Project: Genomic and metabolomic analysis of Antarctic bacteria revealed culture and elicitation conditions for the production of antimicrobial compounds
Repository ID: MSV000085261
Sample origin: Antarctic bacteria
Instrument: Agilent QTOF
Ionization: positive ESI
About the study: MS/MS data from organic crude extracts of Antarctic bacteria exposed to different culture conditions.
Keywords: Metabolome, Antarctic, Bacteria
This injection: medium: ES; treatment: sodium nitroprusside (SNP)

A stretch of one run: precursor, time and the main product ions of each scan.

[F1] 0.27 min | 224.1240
51.022 69
52.027 30
63.022 15
65.038 26
66.039 4
70.939 13
72.937 9
77.037 100
91.051 27
92.056 9
165.062 8

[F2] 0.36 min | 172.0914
56.052 100
59.047 36

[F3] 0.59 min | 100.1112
55.934 100
60.986 7
71.930 12
72.935 19

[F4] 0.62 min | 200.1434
53.038 49
54.032 67
55.050 27
55.932 32
56.047 4
56.965 25
58.063 32
58.958 23
67.052 28
68.048 100
70.064 38
72.937 15
77.034 21
80.058 22
85.032 25
127.862 23
139.076 48

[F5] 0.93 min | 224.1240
50.014 3
51.021 56
52.949 16
58.063 4
60.984 20
65.038 50
66.042 3
68.961 16
77.037 100
78.044 18
91.054 28
128.060 13
140.052 12

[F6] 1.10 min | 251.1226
51.939 36
55.933 32
66.040 10
69.034 21
72.935 27
77.037 100
81.015 37
83.052 5
106.068 59
129.061 29
178.081 27
196.957 18

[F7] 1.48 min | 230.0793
51.017 26
52.021 5
52.996 8
63.013 2
65.031 8
66.038 17
68.989 3
77.028 100
78.034 11
89.026 10
90.035 16
91.043 40
92.045 2
93.043 7
94.999 2
101.025 6
103.028 6
103.038 5
104.040 10
105.023 4
106.039 4
117.042 2
128.032 2
140.031 3
144.024 2
146.041 12
158.038 3
186.029 3

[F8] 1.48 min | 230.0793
50.008 3
51.016 16
52.023 4
52.993 3
53.032 5
54.028 3
65.031 10
66.039 3
68.988 3
73.995 3
77.030 100
78.031 25
88.021 3
89.028 9
90.036 17
91.042 16
92.050 2
95.000 5
104.039 5
115.039 8
116.045 2
117.042 21
118.049 16
128.035 2
130.049 6
144.026 3
146.044 4
153.034 2

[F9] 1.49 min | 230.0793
51.018 46
52.996 9
54.028 13
63.014 4
65.031 34
66.026 14
68.987 4
74.007 4
77.031 100
78.035 6
82.055 9
89.029 35
90.036 11
91.045 52
92.037 4
93.042 3
101.027 8
103.045 13
103.941 3
104.042 8
113.012 3
114.021 4
115.038 12
117.043 8
128.036 4
140.035 19
144.023 4
202.063 7

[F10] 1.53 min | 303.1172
65.049 9
68.939 24
69.029 18
88.074 29
91.054 100
105.041 33
117.070 23
129.012 14
129.072 22
134.089 43
140.056 27
165.079 4
247.117 26

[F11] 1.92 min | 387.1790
51.017 5
53.032 4
77.030 58
78.035 2
79.046 37
80.049 5
83.039 1
91.044 6
92.047 2
93.060 2
95.040 1
102.034 1
103.042 14
105.058 100
106.062 7
119.034 1

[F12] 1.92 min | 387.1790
51.019 1
53.032 4
55.047 1
70.058 2
77.030 42
78.032 2
79.046 42
80.049 3
91.042 8
92.048 1
93.062 3
103.043 22
105.059 100
106.060 9
154.045 1

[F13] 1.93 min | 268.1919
51.016 17
63.016 12
65.030 35
66.038 22
77.030 38
78.038 17
79.047 13
80.041 49
91.044 64
92.037 21
92.046 17
93.047 17
106.052 10
107.052 13
108.049 8
115.041 20
117.042 25
118.051 99
128.044 34
130.052 10
140.037 12
141.052 9
154.053 12
166.044 25
167.054 100
168.062 83
182.073 23
183.072 13

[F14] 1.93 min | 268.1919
53.032 15
54.039 8
65.031 27
66.038 29
77.029 56
80.041 22
91.045 23
92.041 25
93.048 11
106.034 8
115.040 15
117.045 12
118.051 57
128.035 16
128.047 23
140.043 10
141.040 8
143.053 10
154.052 21
155.056 12
156.061 9
158.063 8
166.047 17
167.054 100
168.063 26
169.065 13
181.057 8
183.071 11

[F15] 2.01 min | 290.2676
55.047 19
56.043 100
57.047 9
57.063 33
58.055 18
60.036 32
68.040 4
70.057 9
88.066 54
118.073 7
119.077 8
229.854 15

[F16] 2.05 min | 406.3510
55.049 8
56.042 6
57.064 40
58.058 22
59.064 5
60.040 4
68.043 9
68.956 6
70.057 100
71.059 3
71.079 4
72.073 2
79.045 9
81.065 5
82.057 1
84.073 2
86.088 15
88.028 9
88.066 24
102.078 3
105.059 4
114.076 2
152.103 3
166.136 6
254.990 5
389.757 7

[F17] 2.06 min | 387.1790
51.017 4
65.031 1
66.040 1
77.030 32
78.033 3
79.045 41
80.049 1
91.044 5
103.042 19
104.044 1
105.058 100
106.060 6

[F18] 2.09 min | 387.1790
55.047 2
65.031 2
77.030 51
78.033 2
79.045 40
91.043 3
92.047 2
103.042 19
105.058 100
105.108 1
106.060 7

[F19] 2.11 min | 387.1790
51.017 4
57.062 5
58.068 2
65.031 5
71.039 2
77.030 46
78.035 1
79.045 38
80.046 3
91.043 6
103.043 25
105.058 100
106.061 8
107.068 1
119.034 3
132.077 2

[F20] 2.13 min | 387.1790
51.018 1
52.022 2
55.048 2
56.044 1
65.030 6
67.049 2
69.061 2
77.030 56
78.032 4
79.045 45
80.047 4
84.042 2
91.042 9
95.041 1
101.001 3
103.042 23
104.046 4
105.058 100
106.061 13
107.061 3
120.036 2
130.048 2
131.072 2

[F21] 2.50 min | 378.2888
55.054 37
65.038 9
69.071 4
80.050 4
81.055 9
83.085 4
92.048 17
93.057 36
105.068 3
107.059 36
108.064 10
111.095 3
112.097 3
119.060 14
128.045 3
141.065 4
156.075 3
166.063 10
167.072 100
168.076 52
169.078 7
170.088 4
183.090 17
184.098 84
185.098 15
191.083 3
195.091 19
211.101 5

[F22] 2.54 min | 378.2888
55.053 44
65.036 7
77.037 7
80.048 7
81.056 9
92.051 7
93.056 34
107.060 35
108.065 4
118.054 7
119.059 43
128.046 5
128.064 5
134.070 4
156.076 7
166.071 8
167.071 100
168.078 62
169.082 12
170.087 7
183.092 8
184.097 88
185.098 11
193.077 6
195.089 13
196.085 4
210.102 4
263.111 4

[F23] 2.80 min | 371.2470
142.064 1
156.078 2
157.088 13
158.093 7
167.069 1
170.101 1
182.097 5
183.098 3
184.112 7
198.130 2
323.146 2
324.157 2
325.166 6
326.169 2
338.164 1
339.185 100
340.188 27
341.191 3
355.212 2

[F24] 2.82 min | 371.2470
55.054 1
88.073 1
130.067 1
140.044 2
145.081 1
156.078 3
157.087 9
158.092 9
167.071 3
181.086 2
182.093 12
184.111 13
185.109 4
195.098 1
198.124 4
245.114 2
310.143 1
311.164 1
322.139 1
323.144 3
324.151 1
325.164 7
326.180 2
339.183 100
339.266 1
340.188 14
341.196 5
355.215 2

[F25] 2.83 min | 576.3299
55.053 8
57.034 3
69.032 11
70.035 2
71.047 2
73.028 2
77.039 3
79.054 2
81.033 3
83.048 4
85.027 3
91.053 11
92.058 2
101.024 1
103.052 1
104.057 2
105.068 3
106.069 1
107.084 13
108.086 3
119.084 100
120.089 15
133.063 6
135.077 3
161.093 2
174.125 1
199.117 1
467.724 2

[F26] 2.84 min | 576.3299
55.054 5
57.068 1
65.036 2
67.055 3
69.032 6
71.052 2
73.027 2
77.039 3
78.044 1
79.052 3
83.048 7
85.028 4
91.053 15
92.057 3
101.024 3
103.057 2
104.062 2
105.068 6
107.083 6
116.068 2
117.066 2
119.085 100
120.087 12
124.067 1
128.104 2
133.062 7
134.066 2
135.076 4

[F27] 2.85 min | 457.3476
55.057 41
80.062 20
106.075 43
119.049 48
132.066 49
141.069 70
147.074 91
157.088 32
167.070 15
169.079 5
170.101 32
191.081 48
220.101 34
221.112 100
234.117 51
284.135 29
285.102 16
307.125 28

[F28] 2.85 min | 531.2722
51.022 2
53.038 2
65.037 3
71.051 3
77.037 2
79.055 2
85.025 2
91.054 29
92.055 2
93.068 3
103.053 3
104.060 2
105.070 8
107.086 3
117.068 3
119.084 100
120.088 13
132.080 3
133.063 9
134.093 1
144.047 2
157.099 1
172.103 3
207.126 1
222.083 2
342.200 2
345.171 2
434.138 2

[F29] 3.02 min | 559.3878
105.070 20
143.075 12
158.093 53
159.099 17
171.108 13
174.124 43
184.106 19
198.126 100
199.132 92
200.134 16
214.157 34
221.106 15
234.120 23
301.169 14
315.191 12
341.195 22
343.214 15
355.214 31
356.218 14
357.227 39
371.246 74
372.253 31
484.262 12
498.281 15
514.316 57
515.322 22
528.330 36
529.332 16

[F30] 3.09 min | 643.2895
91.066 40
107.098 25
119.065 45
132.123 53
133.086 92
134.116 30
166.088 21
175.164 25
181.113 77
186.152 78
200.170 57
210.147 65
222.120 51
228.080 34
231.170 49
235.086 100
243.134 64
259.162 19
270.154 39
289.177 19
296.169 22
327.235 29
360.198 39
399.245 26
478.341 35
486.276 53
498.366 27
513.326 29

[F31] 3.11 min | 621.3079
55.064 9
57.080 100
58.085 9
72.092 7
74.025 5
83.063 13
91.071 14
92.070 3
105.088 6
128.086 4
129.092 7
131.110 8
132.120 4
137.060 3
141.094 18
142.099 8
143.111 4
143.129 3
147.047 12
147.105 3
147.142 19
159.108 8
160.105 3
175.042 5
205.079 10
223.090 15
241.105 4
301.190 4

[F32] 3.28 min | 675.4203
62.029 26
71.084 27
81.067 29
83.043 24
91.054 22
93.065 64
93.088 5
105.067 100
117.068 17
174.129 24
175.131 28
250.142 6
257.258 28
262.156 27
271.092 45
304.095 16
314.111 47
370.200 18

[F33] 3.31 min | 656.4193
56.048 3
57.069 100
58.071 5
77.036 6
91.051 5
105.073 3
111.054 1
129.071 2
133.103 2
147.115 1
215.023 2
217.035 2
233.039 4
262.102 2
275.058 2
293.071 51
294.072 12
295.079 2
311.082 3
349.135 10
350.137 2
387.110 62
388.112 22
389.126 4
443.172 14
444.177 2
499.249 2
549.319 2

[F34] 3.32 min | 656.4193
57.069 92
58.074 7
77.037 3
91.053 7
95.047 3
105.068 5
117.066 4
133.101 2
147.115 2
161.105 2
197.142 2
214.153 4
233.026 2
234.030 2
275.056 2
289.100 3
293.071 54
294.071 14
295.078 6
311.081 6
349.135 6
350.142 2
387.110 100
388.115 27
389.111 3
443.170 8
444.177 8
499.238 3

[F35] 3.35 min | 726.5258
51.022 6
55.016 2
55.052 10
57.034 3
57.069 8
67.051 5
71.046 4
71.084 9
79.051 4
83.046 4
85.028 5
85.065 4
85.098 7
91.053 17
92.058 3
95.085 6
103.052 5
103.070 3
105.068 6
107.084 10
111.045 3
119.085 100
120.088 11
129.053 6
133.062 4
134.065 2
135.078 7
311.280 4
